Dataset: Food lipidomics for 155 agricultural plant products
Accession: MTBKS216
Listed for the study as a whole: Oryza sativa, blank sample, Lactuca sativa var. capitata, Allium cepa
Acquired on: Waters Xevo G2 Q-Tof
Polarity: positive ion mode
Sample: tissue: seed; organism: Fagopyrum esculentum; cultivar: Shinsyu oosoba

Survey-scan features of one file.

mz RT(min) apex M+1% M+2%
228.197 0.12 1.9e3 - -
279.161 0.12 2.6e3 - -
279.157 0.16 1.9e3 - -
279.153 0.18 2.2e3 - -
365.106 0.23 4.4e3 - -
267.121 0.23 2.0e3 - -
148.099 0.23 1.9e3 - -
104.108 0.25 3.2e4 5 -
195.125 0.25 3.9e3 - -
744.197 0.25 2.8e3 - -
301.140 0.25 2.6e3 - -
160.077 0.25 1.9e3 - -
196.096 0.28 6.9e4 11 -
118.088 0.28 3.4e4 5 -
156.103 0.28 1.7e4 12 -
138.093 0.28 8.6e3 9 -
174.113 0.28 7.4e3 - -
157.085 0.28 6.3e3 7 -
151.097 0.28 5.7e3 - -
130.161 0.28 5.6e3 16 -
107.051 0.28 5.3e3 - -
225.110 0.28 3.1e3 - -
291.086 0.28 3.0e3 - -
124.077 0.28 2.8e3 - -
311.051 0.28 2.7e3 - -
1015.261 0.28 2.1e3 - -
136.063 0.30 4.0e3 - -
269.114 0.32 9.6e3 14 5
298.098 0.32 3.0e3 - -
225.116 0.33 1.9e3 - -
209.119 0.35 1.9e3 - -
163.135 0.35 1.9e3 - -
197.117 0.35 1.9e3 - -
227.129 0.36 3.6e3 - -
171.150 0.36 6.1e3 13 -
149.930 0.38 1.9e3 - -
167.109 0.38 2.0e3 - -
246.163 0.40 2.2e3 - -
149.932 0.41 1.9e3 - -
228.197 0.47 1.2e4 16 -
279.158 0.51 2.0e3 - -
144.984 0.58 3.7e3 - -
260.149 0.79 2.0e3 - -
169.087 0.85 3.1e3 - -
211.134 0.86 2.4e3 - -
227.128 1.09 2.8e3 - -
183.103 1.09 2.4e3 - -
183.104 1.11 2.1e3 - -
149.932 1.12 2.0e3 - -
157.087 1.12 1.9e3 - -
188.959 1.21 2.1e3 - -
227.129 1.22 3.0e3 23 -
316.285 1.29 2.7e4 21 4
279.160 1.30 1.1e4 20 -
149.025 1.32 6.1e3 9 -
205.087 1.32 4.0e3 - -
298.274 1.35 1.9e4 23 -
280.264 1.35 4.4e3 - -
183.104 1.37 2.4e3 - -
518.323 1.41 2.2e3 - -
211.137 1.44 2.2e3 - -
295.225 1.47 2.9e3 - -
300.291 1.48 2.9e3 20 -
277.216 1.48 2.7e3 - -
318.301 1.49 6.7e3 20 -
279.232 1.50 1.2e4 25 -
319.225 1.50 2.0e3 20 -
295.228 1.52 5.0e3 - -
205.087 1.54 2.4e3 - -
366.337 1.59 3.9e3 23 -
183.103 1.66 2.2e3 - -
342.301 1.68 1.9e3 - -
279.160 1.69 4.7e3 - -
542.321 1.69 4.0e3 25 -
520.339 1.69 1.4e5 32 6
302.306 1.72 4.1e3 19 -
478.291 1.75 1.1e4 22 -
279.232 1.78 6.1e3 - -
627.336 1.78 2.3e3 39 -
297.243 1.79 6.2e3 22 -
622.379 1.79 3.9e3 - -
496.338 1.79 3.2e3 31 -
228.196 1.79 2.2e3 - -
342.335 1.79 2.3e3 - -
155.108 1.79 2.2e3 17 -
227.128 1.81 3.0e3 - -
170.129 1.85 2.3e3 - -
504.324 1.86 8.5e3 37 8
496.339 1.90 3.1e4 29 5
368.352 1.91 5.9e3 - -
211.134 1.93 2.1e3 - -
454.292 1.95 3.1e3 - -
311.294 1.98 2.3e3 21 -
228.197 2.01 1.9e3 - -
522.354 2.02 3.7e5 31 6
544.335 2.02 1.1e4 33 -
560.307 2.02 2.9e3 - -
522.290 2.05 3.7e3 - -
502.292 2.07 2.0e3 - -
480.307 2.09 1.3e4 - -
299.258 2.09 2.7e3 - -
169.089 2.09 2.1e3 - -
281.246 2.10 3.8e3 - -
624.395 2.11 5.5e3 - -
324.289 2.13 1.4e4 22 -
629.349 2.13 3.3e3 38 -
183.102 2.16 1.9e3 - -
625.407 2.16 1.9e3 - -
566.381 2.18 5.3e5 31 7
588.363 2.18 1.1e4 28 -
300.288 2.33 3.0e3 - -
377.265 2.34 1.9e4 21 -
372.309 2.34 1.9e4 23 -
355.282 2.34 1.6e4 31 4
263.237 2.34 6.6e3 15 -
337.273 2.34 4.8e3 26 -
393.241 2.34 3.9e3 25 -
245.227 2.34 2.0e3 - -
256.263 2.44 2.1e3 - -
183.102 2.45 2.1e3 - -
326.305 2.47 1.5e4 22 -
550.384 2.49 4.6e3 32 -
436.342 2.50 1.9e3 - -
279.160 2.56 2.4e3 - -
353.266 2.56 6.4e3 - -
331.282 2.56 2.8e3 26 -
436.339 2.57 4.7e3 31 -
170.130 2.61 1.9e3 - -
282.277 2.65 2.4e3 - -
379.280 2.66 2.0e4 23 4
357.299 2.66 1.8e4 24 3
374.325 2.66 1.1e4 24 5
339.289 2.66 3.9e3 - -
735.574 2.66 2.5e3 - -
395.254 2.68 3.7e3 - -
386.304 2.70 4.3e3 29 -
394.329 2.72 2.3e3 39 -
183.102 2.72 1.9e3 - -
228.199 2.74 1.9e3 - -
298.274 2.75 8.2e3 - -
147.931 2.75 4.1e3 - -
303.230 2.76 2.0e3 - -
188.958 2.76 2.4e3 - -
299.273 2.76 2.0e3 - -
391.284 2.76 2.0e3 26 -
149.931 2.77 3.6e3 - -
228.196 2.77 5.6e3 16 -
438.357 2.80 6.7e3 32 -
382.332 2.81 2.6e3 - -
211.134 2.82 2.4e3 - -
384.346 2.82 2.4e3 - -
384.345 2.85 1.9e3 - -
370.310 2.86 4.0e3 - -
438.356 2.88 1.3e4 32 5
460.339 2.88 2.1e3 - -
420.349 2.88 2.0e3 - -
391.286 2.90 2.9e3 - -
228.196 2.92 4.0e3 13 -
391.281 2.93 3.3e3 - -
284.295 2.95 3.8e3 23 -
388.321 2.99 5.9e3 29 -
589.412 2.99 2.9e3 - -
396.346 2.99 3.8e3 42 -
169.087 3.00 2.6e3 - -
310.311 3.01 3.2e3 - -
608.427 3.03 2.1e3 - -
629.401 3.04 2.7e3 - -
607.419 3.04 4.9e3 - -
169.087 3.06 2.2e3 - -
190.959 3.07 2.3e3 - -
300.290 3.07 3.3e3 - -
407.315 3.10 2.1e3 - -
228.197 3.12 1.9e3 - -
372.326 3.15 2.8e3 - -
429.237 3.19 4.3e3 23 -
413.265 3.20 8.9e3 28 -
279.159 3.20 8.7e3 18 -
311.290 3.20 2.5e3 13 -
803.538 3.20 2.2e3 45 -
391.283 3.22 1.4e5 28 5
149.024 3.22 1.1e4 11 -
798.579 3.22 6.2e3 59 -
167.035 3.22 3.8e3 - -
436.341 3.22 2.9e3 26 -
449.338 3.22 2.7e3 - -
422.326 3.22 2.2e3 - -
450.353 3.22 2.2e3 - -
592.455 3.26 9.8e3 35 -
371.314 3.26 9.6e3 29 -
597.410 3.26 7.8e3 36 -
395.364 3.27 2.6e3 - -
471.391 3.29 4.9e3 18 -
429.367 3.34 2.0e3 - -
533.384 3.35 3.1e3 49 -
227.131 3.35 2.1e3 - -
580.457 3.36 7.3e3 41 -
585.410 3.36 6.6e3 35 -
800.577 3.40 4.6e3 52 -
798.567 3.40 2.6e3 45 -
149.932 3.41 2.2e3 - -
338.341 3.43 8.5e4 24 -
409.325 3.47 3.4e3 - -
387.346 3.47 3.3e3 - -
404.372 3.47 2.5e3 - -
594.472 3.49 6.7e4 42 9
599.426 3.49 1.3e4 - -
615.399 3.49 2.2e3 - -
397.384 3.52 1.2e4 - -
419.314 3.56 3.4e4 31 6
441.300 3.56 2.0e3 - -
441.294 3.58 2.5e3 - -
802.586 3.58 2.1e3 - -
800.577 3.59 6.3e3 - -
568.424 3.59 4.6e3 40 -
400.350 3.59 2.8e3 - -
227.130 3.61 1.9e3 - -
399.345 3.64 9.1e3 - -
499.424 3.68 3.1e4 35 7
416.369 3.68 2.2e3 23 -
876.554 3.70 1.3e4 49 17
881.506 3.70 4.0e3 51 -
859.526 3.70 2.4e3 - -
433.369 3.74 2.1e3 - -
415.357 3.74 1.9e3 - -
433.329 3.75 2.5e3 - -
788.533 3.78 2.0e3 - -
431.350 3.80 1.3e4 32 -
340.357 3.80 3.9e3 - -
467.388 3.80 2.3e3 - -
427.392 3.82 1.6e4 - -
742.536 3.82 8.6e3 - -
743.553 3.82 2.0e3 - -
802.595 3.82 1.9e3 62 -
780.550 3.85 7.1e4 53 14
852.556 3.85 6.8e4 44 -
857.510 3.85 6.9e3 - -
575.501 3.85 6.3e3 60 -
714.549 3.88 4.2e4 - -
432.406 3.88 4.2e3 - -
227.129 3.88 2.2e3 - -
427.377 3.91 3.3e4 30 38
444.405 3.91 1.3e4 - -
861.544 3.91 5.1e3 - -
445.401 3.91 3.1e3 - -
764.539 3.93 1.8e4 - -
447.345 3.93 3.3e3 - -
728.519 3.97 1.1e4 42 -
756.551 3.99 2.0e4 49 -
790.555 3.99 5.6e3 - -
958.640 4.01 1.6e4 48 -
698.552 4.01 8.5e3 - -
782.566 4.04 8.4e5 48 14
854.572 4.04 5.3e4 44 -
528.459 4.04 1.5e4 - -
744.551 4.04 7.7e3 63 -
838.547 4.04 7.6e3 - -
840.617 4.04 7.3e3 - -
804.548 4.04 5.1e3 - -
859.528 4.04 2.9e3 - -
578.514 4.08 8.0e3 47 12
650.533 4.11 5.8e3 51 -
652.548 4.11 1.9e3 - -
740.520 4.13 8.8e4 47 -
704.520 4.13 3.5e4 44 -
880.585 4.13 2.2e4 50 -
732.550 4.13 1.1e4 - -
770.566 4.13 5.5e3 - -
863.562 4.13 4.2e3 - -
411.363 4.13 3.6e3 - -
766.555 4.16 2.5e4 43 -
147.929 4.16 1.9e3 - -
730.535 4.19 3.9e4 - -
758.566 4.22 3.9e5 48 13
554.513 4.22 7.9e3 - -
780.547 4.22 7.3e3 - -
170.129 4.22 2.0e3 - -
416.363 4.25 3.2e4 - -
792.572 4.25 4.2e3 - -
399.354 4.25 2.2e3 - -
784.583 4.31 1.9e6 46 13
716.521 4.31 4.7e4 44 12
806.565 4.31 1.4e4 47 -
842.636 4.31 1.1e4 44 -
788.598 4.31 8.6e3 - -
822.543 4.31 4.5e3 - -
746.569 4.31 4.3e3 - -
796.584 4.31 1.9e3 - -
581.531 4.35 2.6e3 - -
706.535 4.38 2.7e4 42 -
652.547 4.38 6.4e3 38 15
742.537 4.40 1.8e5 49 12
764.518 4.40 5.1e3 - -
810.602 4.40 3.5e3 - -
773.586 4.40 3.2e3 39 -
732.552 4.44 5.6e4 42 11
536.502 4.44 2.6e4 - -
770.564 4.47 2.2e3 - -
582.546 4.47 2.2e3 - -
760.583 4.51 5.3e5 47 12
562.519 4.51 2.3e4 40 2
962.675 4.51 4.1e3 - -
571.480 4.51 2.2e3 - -
787.490 4.54 6.1e3 - -
786.599 4.56 2.0e6 47 13
824.558 4.56 5.0e3 - -
797.585 4.56 1.9e3 - -
718.537 4.60 5.0e4 43 -
808.582 4.60 1.4e4 47 -
844.653 4.60 1.0e4 - -
798.601 4.60 2.6e3 - -
654.568 4.66 4.9e3 39 -
744.551 4.68 6.5e4 47 12
812.614 4.68 3.2e4 48 -
767.538 4.68 2.1e3 - -
634.529 4.71 2.9e3 - -
762.602 4.71 2.3e3 - -
774.596 4.71 2.2e3 41 -
586.517 4.71 2.1e3 - -
227.126 4.74 2.2e3 - -
770.563 4.77 2.4e3 - -
632.523 4.78 2.5e4 45 -
637.479 4.78 4.6e3 38 -
540.538 4.78 2.8e3 - -
653.453 4.78 2.5e3 61 -
170.128 4.83 2.4e3 - -
228.196 4.83 2.0e3 - -
537.534 4.84 3.3e4 43 7
582.504 4.84 3.0e3 - -
564.533 4.87 4.3e3 34 -
566.548 4.90 4.8e3 - -
800.607 4.90 2.7e3 - -
776.614 4.92 2.8e4 49 15
798.593 4.92 6.5e3 49 -
785.587 4.92 2.0e3 - -
788.612 4.93 1.5e4 49 14
608.522 4.95 1.6e4 38 9
816.648 4.98 1.6e4 - -
838.638 4.98 3.1e3 - -
814.629 5.00 2.9e4 49 -
392.286 5.03 3.2e3 - -
149.023 5.03 2.5e3 - -
662.567 5.05 3.5e3 - -
634.538 5.07 2.4e5 46 11
639.493 5.07 2.1e4 38 10
617.510 5.07 1.1e4 39 -
655.468 5.07 9.5e3 43 18
778.626 5.07 9.4e3 49 7
675.563 5.07 8.3e3 55 -
648.552 5.07 4.8e3 47 13
600.508 5.07 4.1e3 - -
704.579 5.07 2.2e3 - -
790.624 5.15 2.4e3 - -
592.562 5.17 2.3e3 - -
584.524 5.17 3.9e3 30 -
680.477 5.24 1.5e4 46 8
663.451 5.24 1.5e4 51 -
631.468 5.24 8.7e3 39 -
721.502 5.24 3.7e3 31 -
610.538 5.26 1.6e5 43 9
615.494 5.26 2.1e4 38 12
624.555 5.26 4.4e3 45 -
652.579 5.26 2.8e3 - -
313.273 5.26 2.5e3 - -
575.501 5.30 2.2e4 35 8
651.565 5.30 5.7e3 - -
593.513 5.30 4.7e3 - -
565.564 5.33 2.5e4 40 -
657.483 5.37 1.1e4 42 14
885.549 5.37 8.6e3 53 17
678.587 5.37 5.2e3 - -
650.582 5.37 2.5e3 - -
706.596 5.37 2.4e3 - -
636.554 5.40 4.5e5 44 11
601.517 5.40 3.9e4 51 -
641.509 5.40 2.4e4 44 9
677.571 5.40 2.3e4 - -
676.549 5.40 2.0e4 - -
619.527 5.40 1.2e4 40 -
650.569 5.40 5.9e3 - -
664.582 5.40 4.4e3 42 -
844.682 5.47 2.2e4 52 -
866.664 5.49 5.1e3 68 -
662.570 5.52 3.3e3 42 -
392.287 5.52 2.8e3 - -
656.615 5.56 3.1e3 - -
586.539 5.57 6.2e3 38 -
551.503 5.57 3.7e3 37 6
682.594 5.57 2.0e3 - -
612.554 5.59 1.4e5 43 10
633.484 5.59 6.5e3 42 21
313.271 5.59 2.1e3 28 -
617.510 5.60 1.6e4 47 -
595.528 5.60 5.8e3 42 -
626.566 5.61 3.7e3 57 -
654.592 5.61 3.3e3 - -
842.659 5.61 2.4e3 50 -
668.613 5.63 2.2e3 - -
826.684 5.63 1.9e3 - -
577.519 5.66 3.1e4 43 -
427.377 5.66 1.9e3 - -
